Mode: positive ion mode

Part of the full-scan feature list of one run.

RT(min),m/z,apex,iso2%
8.64,182.987,2.1e1,-
8.67,130.968,3.7e1,-
8.67,100.510,2.2e1,-
8.67,111.989,1.8e1,-
8.68,201.010,2.5e1,-
8.68,115.970,2.1e1,-
8.69,159.969,9.5e0,-
8.75,182.981,2.6e1,-
8.75,184.992,1.2e1,-
8.76,112.021,3.3e1,-
8.77,111.988,2.3e1,-
8.78,155.000,3.3e1,-
8.79,111.522,1.2e1,-
8.79,113.019,1.1e1,-
8.79,536.338,2.6e1,-
8.80,112.960,1.4e1,-
8.80,143.959,1.4e1,-
8.81,115.971,2.8e1,-
8.82,112.018,3.9e1,-
8.83,186.964,2.9e1,-
8.85,110.024,2.2e1,-
8.85,111.520,1.2e1,-
8.85,145.948,1.3e1,-
8.86,158.011,1.5e1,-
8.87,128.954,3.6e1,-
8.87,536.336,1.9e1,-
8.88,114.973,9.1e0,-
8.90,110.021,2.7e1,-
8.90,130.970,3.2e1,-
8.94,182.991,3.1e1,-
8.94,518.330,1.0e1,-
8.95,111.520,1.9e1,-
8.95,102.092,1.7e1,-
8.96,117.964,1.2e1,-
8.99,791.382,1.8e1,-
8.99,143.962,1.7e1,-
9.00,139.989,1.6e1,-
9.01,186.960,3.3e1,-
9.01,169.981,1.5e1,-
9.01,474.253,4.9e1,-
9.01,467.227,2.0e1,-
9.02,790.373,3.3e1,-
9.02,281.102,3.2e1,-
9.02,405.226,2.6e1,-
9.02,100.510,1.6e1,-
9.02,158.007,1.4e1,-
9.02,112.963,1.0e1,-
9.03,201.012,1.7e1,-
9.04,121.067,4.6e1,-
9.04,419.232,4.1e1,-
9.05,130.970,3.2e1,-
9.05,369.179,2.3e1,-
9.07,425.141,3.0e1,-
9.09,112.521,1.0e1,-
9.10,139.985,1.9e1,-
9.11,410.174,2.0e1,-
9.12,102.095,2.0e1,-
9.12,111.522,1.4e1,-
9.13,475.261,9.1e0,-
9.17,111.984,1.8e1,-
9.17,100.511,2.4e1,-
9.17,182.989,2.3e1,-
9.18,130.968,4.7e1,-
9.19,433.245,5.0e1,-
9.21,139.996,1.7e1,-
9.22,404.208,3.2e1,-
9.22,790.399,9.1e0,-
9.23,425.140,1.4e1,-
9.23,171.991,9.1e0,-
9.23,128.954,3.7e1,-
9.24,155.001,2.6e1,-
9.24,475.245,9.1e0,-
9.27,121.066,3.2e1,-
9.28,126.965,1.0e1,-
9.29,139.992,1.7e1,-
9.29,241.887,1.3e1,-
9.34,130.973,3.2e1,-
9.35,154.999,2.5e1,-
9.35,115.969,2.1e1,-
9.35,201.016,1.8e1,-
9.36,115.965,2.1e1,-
9.36,111.525,1.5e1,-
9.37,100.506,1.6e1,-
9.42,139.991,2.5e1,-
9.45,130.970,3.1e1,-
9.45,102.093,1.8e1,-
9.45,172.005,1.2e1,-
9.45,112.516,1.0e1,-
9.47,155.006,3.0e1,-
9.48,112.960,1.3e1,-
9.48,111.527,1.1e1,-
9.49,145.933,1.0e1,-
9.51,139.989,2.8e1,-
9.51,102.098,1.2e1,-
9.51,158.007,9.1e0,-
9.53,112.965,1.4e1,-
9.54,182.986,2.6e1,-
9.54,111.983,2.0e1,-
9.55,275.202,2.5e1,-
9.56,241.889,1.5e1,-
